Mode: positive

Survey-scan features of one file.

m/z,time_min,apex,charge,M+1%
352.300,11.97,2.8e1,-,-
137.961,11.97,1.3e1,-,-
112.967,11.97,1.0e1,-,-
141.957,11.98,3.7e1,-,-
471.256,11.98,2.7e1,-,-
100.508,12.00,3.9e1,-,-
580.293,12.00,3.7e1,-,-
143.959,12.00,2.8e1,-,-
489.143,12.01,2.0e1,-,-
169.986,12.02,8.8e0,-,-
437.342,12.02,2.0e1,-,-
114.969,12.02,7.1e0,-,-
597.312,12.03,5.4e1,-,-
371.277,12.03,4.4e1,-,-
511.375,12.03,1.6e1,-,-
415.301,12.04,5.3e1,-,-
184.984,12.04,2.9e1,-,-
113.017,12.04,2.0e1,-,-
580.297,12.05,3.1e1,-,-
411.357,12.05,1.9e1,-,-
436.285,12.05,1.4e1,-,-
393.329,12.06,2.5e1,-,-
140.997,12.06,1.8e1,-,-
101.511,12.06,9.7e0,-,-
445.321,12.07,5.7e1,-,-
425.376,12.07,1.6e1,-,-
524.282,12.07,1.1e1,-,-
241.883,12.08,1.6e1,-,-
275.133,12.08,9.1e0,-,-
459.324,12.09,2.7e1,-,-
394.345,12.09,2.4e1,-,-
445.314,12.10,5.5e1,-,-
184.989,12.10,3.5e1,-,-
291.257,12.10,3.4e1,-,-
393.320,12.10,2.8e1,-,-
322.296,12.10,2.0e1,-,-
529.405,12.10,1.4e1,-,-
130.967,12.10,1.3e1,-,-
513.306,12.10,1.2e1,-,-
114.013,12.10,7.1e0,-,-
381.341,12.11,2.4e1,-,-
415.225,12.12,5.3e1,-,-
186.965,12.12,3.8e1,-,-
349.298,12.12,3.7e1,-,-
397.344,12.12,1.7e1,-,-
142.994,12.12,1.1e1,-,-
379.305,12.13,5.8e1,-,-
295.224,12.13,1.5e1,-,-
165.982,12.13,1.1e1,-,-
415.310,12.14,5.8e1,-,-
468.394,12.14,3.3e1,-,-
115.968,12.14,2.3e1,-,-
112.966,12.14,1.0e1,-,-
410.348,12.15,6.0e1,-,-
352.314,12.15,1.7e1,-,-
100.013,12.15,1.2e1,-,-
491.137,12.15,1.0e1,-,-
423.336,12.16,3.5e1,-,-
102.507,12.16,7.7e0,-,-
597.305,12.17,3.9e1,-,-
459.334,12.17,2.3e1,-,-
241.892,12.18,2.3e1,-,-
441.361,12.18,1.7e1,-,-
396.337,12.19,5.5e1,-,-
182.963,12.19,2.4e1,-,-
112.518,12.19,2.1e1,1,14
489.167,12.19,1.9e1,-,-
186.965,12.20,3.9e1,-,-
653.218,12.20,7.1e0,-,-
113.964,12.21,2.8e1,-,-
446.318,12.21,1.4e1,-,-
600.467,12.21,7.1e0,-,-
336.285,12.22,5.2e1,-,-
349.292,12.22,3.1e1,-,-
468.381,12.22,2.4e1,-,-
349.306,12.23,2.7e1,-,-
165.986,12.23,1.4e1,-,-
261.220,12.24,1.8e1,-,-
372.288,12.24,1.3e1,-,-
262.143,12.24,9.1e0,-,-
115.966,12.25,2.4e1,-,-
112.966,12.25,9.1e0,-,-
113.967,12.26,3.1e1,-,-
455.300,12.27,5.3e1,-,-
158.002,12.27,1.5e1,-,-
110.019,12.28,3.5e1,-,-
139.989,12.29,4.6e1,-,-
184.988,12.29,4.2e1,-,-
182.966,12.29,2.8e1,-,-
243.887,12.29,1.0e1,-,-
111.979,12.29,1.0e1,-,-
416.312,12.29,9.8e0,-,-
141.958,12.30,4.5e1,-,-
101.073,12.31,1.2e1,-,-
138.978,12.31,9.1e0,-,-
337.274,12.32,1.2e1,-,-
449.274,12.32,9.1e0,-,-
128.952,12.34,1.8e1,-,-
154.965,12.34,1.4e1,-,-
393.320,12.34,1.3e1,-,-
112.521,12.35,2.2e1,-,-
113.964,12.36,4.0e1,-,-
415.230,12.36,3.5e1,-,-
481.301,12.37,2.1e1,-,-
130.967,12.37,1.3e1,-,-
600.475,12.37,1.3e1,-,-
480.313,12.38,5.2e1,-,-
100.010,12.38,1.2e1,-,-
101.070,12.38,1.1e1,-,-
605.424,12.38,1.0e1,-,-
182.972,12.39,3.4e1,-,-
140.999,12.39,1.7e1,-,-
223.988,12.39,1.6e1,-,-
137.970,12.39,1.1e1,-,-
125.970,12.40,1.5e1,-,-
144.990,12.40,7.6e0,-,-
111.980,12.40,9.5e0,-,-
184.985,12.41,4.1e1,-,-
140.958,12.41,1.3e1,-,-
489.143,12.41,1.2e1,-,-
337.276,12.41,1.2e1,-,-
277.226,12.41,8.1e0,-,-
137.959,12.44,7.3e0,-,-
513.422,12.45,1.7e1,-,-
424.371,12.45,9.7e0,-,-
139.988,12.46,4.6e1,-,-
110.019,12.46,3.6e1,-,-
101.075,12.46,1.5e1,-,-
517.375,12.49,2.9e1,-,-
113.016,12.49,2.5e1,-,-
115.968,12.50,2.3e1,-,-
561.385,12.50,1.6e1,-,-
182.965,12.51,2.7e1,-,-
393.324,12.51,9.1e0,-,-
416.263,12.51,7.3e0,-,-
112.517,12.51,2.6e1,-,-
158.011,12.51,1.5e1,-,-
144.981,12.51,8.1e0,-,-
556.449,12.52,2.2e1,-,-
513.414,12.52,1.4e1,-,-
111.982,12.52,9.4e0,-,-
101.068,12.52,9.1e0,-,-
451.370,12.53,1.5e1,-,-
139.992,12.54,5.0e1,-,-
149.025,12.54,2.8e1,-,-
165.990,12.54,1.8e1,-,-
154.963,12.54,1.8e1,-,-
156.988,12.54,1.5e1,-,-
335.262,12.56,3.1e1,-,-
301.137,12.57,8.7e0,-,-
113.968,12.58,3.2e1,-,-
130.970,12.58,1.6e1,-,-
143.958,12.59,3.6e1,-,-
165.984,12.59,1.2e1,-,-
144.985,12.59,1.0e1,-,-
114.017,12.59,8.1e0,-,-
115.963,12.60,2.5e1,-,-
128.952,12.60,1.6e1,-,-
546.322,12.60,7.1e0,-,-
480.312,12.62,2.9e1,-,-
130.965,12.62,1.5e1,-,-
101.509,12.62,1.0e1,-,-
473.343,12.62,4.7e1,1,32
517.378,12.62,3.0e1,-,-
223.998,12.62,1.6e1,-,-
241.890,12.63,2.5e1,-,-
489.263,12.63,2.3e1,-,-
101.071,12.63,1.4e1,-,-
363.309,12.63,1.3e1,-,-
469.417,12.63,1.0e1,-,-
355.287,12.63,9.1e0,-,-
182.972,12.64,3.7e1,-,-
512.420,12.65,3.5e1,-,-
407.341,12.67,2.5e1,-,-
165.994,12.67,1.4e1,-,-
473.333,12.68,5.0e1,-,-
186.974,12.68,3.7e1,-,-
355.287,12.68,9.1e0,-,-
111.520,12.69,4.5e1,-,-
113.018,12.69,2.6e1,-,-
408.361,12.70,2.4e1,-,-
563.214,12.70,1.4e1,-,-
117.965,12.70,1.1e1,-,-
184.985,12.71,5.3e1,-,-
149.025,12.71,2.1e1,-,-
510.291,12.71,1.9e1,-,-
157.996,12.72,1.1e1,-,-
495.388,12.72,9.1e0,-,-
154.975,12.73,2.3e1,-,-
509.291,12.75,5.2e1,-,-
338.282,12.75,3.7e1,-,-
531.275,12.75,2.1e1,-,-
125.966,12.75,1.1e1,-,-
468.385,12.76,3.9e1,-,-
407.342,12.76,3.0e1,-,-
137.965,12.76,1.4e1,-,-
184.987,12.77,6.2e1,-,-
517.367,12.77,2.2e1,-,-
156.997,12.78,1.2e1,-,-
124.971,12.78,8.1e0,-,-
